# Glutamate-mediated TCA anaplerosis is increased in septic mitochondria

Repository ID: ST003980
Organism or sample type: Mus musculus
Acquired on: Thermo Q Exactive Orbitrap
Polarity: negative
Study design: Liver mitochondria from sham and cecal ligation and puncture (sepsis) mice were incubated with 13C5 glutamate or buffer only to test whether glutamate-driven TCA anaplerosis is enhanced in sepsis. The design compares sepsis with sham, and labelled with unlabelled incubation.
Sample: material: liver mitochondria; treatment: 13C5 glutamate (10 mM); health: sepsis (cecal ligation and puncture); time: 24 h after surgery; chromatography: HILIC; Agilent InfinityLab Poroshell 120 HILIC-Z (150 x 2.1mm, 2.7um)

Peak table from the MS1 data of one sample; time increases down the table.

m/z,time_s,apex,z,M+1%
241.106,1517,2.5e6,-,-
305.024,1517,1.5e6,-,-
142.020,1517,1.1e6,-,-
200.166,1517,9.0e5,1,11
185.044,1517,8.2e5,-,-
323.110,1517,4.6e5,-,-
87.045,1518,5.4e6,-,-
353.282,1518,1.0e6,1,25
73.030,1519,1.2e6,-,-
94.030,1519,8.1e5,-,-
87.045,1521,4.8e6,-,-
87.045,1522,4.5e6,-,-
227.130,1522,4.2e5,-,-
324.180,1522,3.5e5,1,22
264.159,1522,2.9e5,1,19
237.162,1522,2.7e5,-,-
343.261,1523,6.2e5,-,-
361.203,1523,3.5e5,1,22
283.240,1523,2.6e5,1,27
284.187,1523,2.2e5,-,-
229.145,1524,3.1e6,1,14
296.187,1524,3.6e5,1,17
134.007,1524,1.2e6,-,-
311.148,1524,2.5e5,-,-
243.172,1525,2.6e6,1,12
311.198,1527,4.3e6,1,16
165.979,1527,1.2e6,1,7
373.272,1527,3.7e5,1,24
138.093,1527,3.5e5,-,-
242.110,1527,2.5e5,-,-
134.007,1528,5.4e6,1,7
298.203,1528,3.3e6,1,16
150.002,1528,1.1e6,-,-
268.193,1528,6.4e5,1,17
252.017,1528,6.3e5,1,12
140.108,1528,5.9e5,1,11
280.160,1528,4.0e5,-,-
334.020,1528,3.5e5,-,-
215.129,1528,3.3e5,1,13
380.206,1529,2.1e5,-,-
293.138,1530,3.0e5,1,15
87.045,1530,5.3e6,-,-
236.097,1531,3.1e6,1,10
231.161,1531,1.3e6,1,13
173.119,1532,9.7e5,1,11
233.116,1532,5.6e5,1,13
309.180,1532,2.8e5,-,-
213.150,1533,3.1e5,-,-
280.193,1533,6.3e5,1,18
310.164,1534,4.1e5,1,15
158.119,1536,1.2e6,1,8
347.235,1536,1.8e6,1,22
227.177,1537,2.9e6,-,-
239.141,1537,6.3e5,1,13
209.095,1537,3.5e5,-,-
241.165,1538,2.9e5,-,-
340.250,1539,3.3e6,1,20
228.180,1539,3.9e5,-,-
256.156,1539,4.0e5,-,-
258.172,1539,2.3e5,-,-
253.145,1540,5.1e5,1,18
209.155,1540,2.9e5,-,-
330.229,1541,3.8e5,1,19
305.099,1541,3.2e5,-,-
415.319,1541,3.0e5,1,20
141.092,1542,4.1e6,1,9
214.182,1542,2.7e6,1,13
283.240,1542,7.3e5,1,18
223.096,1543,1.3e6,1,12
244.156,1543,3.2e5,1,13
165.129,1543,2.7e5,-,-
87.045,1543,5.3e6,-,-
183.139,1544,6.1e5,1,14
268.229,1544,2.7e5,1,21
367.298,1544,9.5e5,1,23
239.177,1545,2.2e6,-,-
166.088,1545,3.0e5,-,-
359.292,1546,2.2e5,1,20
240.181,1547,2.7e5,-,-
287.144,1547,8.9e5,1,14
284.188,1548,5.6e5,1,15
299.271,1548,3.9e5,-,-
228.161,1548,4.1e6,1,14
387.027,1548,8.0e5,-,-
310.164,1548,5.2e5,1,14
212.166,1549,4.3e5,-,-
185.119,1549,3.6e5,-,-
87.045,1551,4.8e6,-,-
380.206,1551,4.8e5,1,21
98.061,1551,9.2e5,-,-
252.161,1552,2.4e5,-,-
277.145,1553,3.6e5,1,19
143.108,1554,4.1e6,1,9
304.066,1554,4.3e5,1,15
312.183,1554,2.9e5,1,23
225.111,1554,9.2e5,1,12
307.115,1554,2.3e5,-,-
193.091,1555,7.8e5,1,9
281.224,1555,4.3e5,1,18
427.020,1555,2.1e5,-,-
